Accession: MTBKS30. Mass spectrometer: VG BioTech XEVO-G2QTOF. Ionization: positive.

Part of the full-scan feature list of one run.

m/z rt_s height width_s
153.015 116 1.3e2 4
143.040 116 1.2e2 3
299.069 117 1.9e2 5
241.152 117 1.5e2 4
300.106 117 1.2e2 4
308.093 117 3.5e2 5
98.983 117 1.8e2 1
171.150 117 1.2e2 5
138.054 117 2.7e2 6
186.953 117 2.0e2 2
128.954 117 1.8e2 3
300.109 117 1.5e2 3
169.973 118 1.9e2 3
267.103 118 1.7e2 1
111.018 118 2.0e2 3
182.980 118 1.6e2 2
182.988 118 1.7e2 2
129.017 118 1.4e2 5
202.948 118 2.8e2 4
129.059 118 1.2e2 4
189.096 119 2.4e2 3
197.076 119 1.7e2 2
167.055 119 1.3e2 2
426.017 119 2.6e2 6
150.056 119 2.1e2 2
137.060 119 1.7e2 4
128.944 119 1.4e2 2
211.058 119 1.2e2 4
157.042 119 1.2e2 5
200.128 120 3.2e2 5
147.066 120 2.9e2 2
241.152 120 1.6e2 2
409.048 120 2.3e2 4
413.074 120 1.8e2 2
120.080 120 3.2e2 2
165.053 120 3.1e2 4
409.058 120 1.7e2 2
342.138 120 1.4e2 3
203.078 121 2.6e2 3
113.961 121 1.8e2 6
221.092 121 3.6e2 3
426.024 121 3.5e2 2
467.063 121 2.5e2 3
139.037 121 2.4e2 8
148.061 121 2.0e2 5
111.043 121 1.6e2 6
171.148 121 1.2e2 2
353.093 122 3.0e2 5
314.095 122 1.8e2 3
162.055 122 1.3e2 3
157.051 122 2.3e2 5
354.092 122 1.8e2 4
605.227 122 1.6e2 5
412.078 122 1.4e2 5
230.101 122 3.2e2 5
166.089 122 3.1e2 5
182.985 122 2.8e2 2
202.956 122 2.1e2 5
186.955 122 2.0e2 5
356.115 122 1.8e2 5
129.052 122 1.8e2 8
147.062 122 1.6e2 3
209.092 123 2.9e2 4
116.071 123 1.8e2 3
292.048 123 1.3e2 3
166.085 123 4.2e2 11
411.051 123 1.7e2 3
171.993 123 1.6e2 6
139.041 123 1.5e2 4
371.141 123 1.3e2 3
371.157 123 1.2e2 3
303.086 125 3.9e2 4
181.046 125 2.3e2 4
539.124 125 4.0e2 3
662.189 125 3.1e2 4
202.950 125 2.7e2 4
186.950 125 1.2e2 5
181.052 126 2.6e2 2
166.067 126 2.4e2 1
298.117 126 1.8e2 3
539.142 126 2.7e2 3
169.977 126 2.2e2 5
662.171 126 1.5e2 3
110.018 127 1.4e2 11
286.142 127 3.3e2 2
115.038 128 1.5e2 1
273.075 128 1.3e2 2
190.047 128 1.6e2 1
88.110 128 2.7e2 2
186.957 128 2.0e2 3
171.995 128 2.0e2 1
540.126 128 1.8e2 3
96.960 128 1.5e2 3
88.113 129 2.5e2 2
147.930 129 1.2e2 8
152.056 129 1.8e2 2
538.113 129 2.1e2 1
141.959 129 3.4e2 3
144.105 130 1.3e2 4
113.963 130 1.9e2 3
139.042 130 2.6e2 1
186.956 130 2.2e2 4
121.084 130 1.3e2 2
169.977 131 3.6e2 4
308.093 131 1.8e2 1
110.020 131 2.0e2 3
171.994 131 2.3e2 2
98.984 131 2.2e2 1
443.170 131 2.1e2 2
120.076 131 1.9e2 1
190.106 131 1.8e2 1
411.063 131 1.7e2 2
321.092 131 1.5e2 2
411.071 131 3.7e2 2
426.023 131 2.2e2 1
154.989 131 1.7e2 4
158.001 131 1.4e2 3
171.997 131 1.3e2 2
128.950 131 3.9e2 10
286.131 131 3.4e2 3
130.049 131 2.3e2 2
153.139 131 1.7e2 3
112.017 131 1.5e2 2
426.029 132 2.3e2 3
169.974 132 1.8e2 2
157.049 132 2.2e2 2
129.053 132 2.0e2 3
153.125 132 1.2e2 1
123.044 132 1.2e2 4
184.985 132 1.7e2 2
368.103 132 3.7e2 2
179.037 132 2.2e2 2
111.021 132 1.7e2 4
327.111 132 1.7e2 2
158.005 133 1.4e2 2
247.124 133 4.3e2 1
467.051 133 1.4e2 3
371.097 133 1.7e2 3
138.055 133 1.7e2 1
148.061 133 1.2e2 5
252.145 134 3.4e2 4
307.082 134 2.6e2 3
188.127 134 2.2e2 2
169.977 134 2.0e2 5
247.131 134 3.4e2 2
291.086 134 2.6e2 4
206.044 134 1.8e2 4
182.988 134 1.3e2 6
337.091 134 1.3e2 3
186.953 134 1.8e2 2
186.961 136 1.4e2 5
531.121 136 3.1e2 3
103.053 137 4.3e2 3
167.069 137 1.9e2 5
171.992 137 1.5e2 7
163.038 137 4.1e2 6
121.065 137 2.0e2 3
517.156 138 2.8e2 3
361.140 138 2.2e2 3
308.085 138 2.0e2 6
96.960 138 1.2e2 7
98.986 138 1.2e2 3
182.983 139 2.3e2 12
422.198 140 2.8e2 2
127.075 140 1.7e2 4
183.069 140 1.4e2 6
154.990 140 2.1e2 3
199.992 140 1.3e2 4
137.058 141 2.6e2 2
186.956 141 2.9e2 5
98.984 142 1.4e2 2
219.130 142 1.6e2 4
415.107 142 1.6e2 3
165.053 142 3.6e2 5
308.092 142 2.1e2 3
149.930 142 1.4e2 3
195.119 142 1.4e2 2
384.114 143 1.8e2 3
113.059 144 2.6e2 3
158.002 144 1.8e2 4
182.979 144 1.5e2 4
153.127 145 1.4e2 5
112.017 145 1.3e2 9
331.079 145 3.1e2 4
157.132 145 2.4e2 2
660.163 145 1.7e2 2
86.094 145 1.6e2 2
307.084 146 1.7e2 4
199.988 146 1.6e2 3
234.108 146 1.4e2 4
141.960 146 2.2e2 2
154.965 146 1.4e2 2
166.084 146 2.7e2 4
308.086 146 1.7e2 4
177.054 147 2.4e2 3
120.077 147 1.4e2 4
516.242 147 1.4e2 1
171.993 147 2.3e2 6
186.955 148 2.3e2 3
516.222 148 1.7e2 5
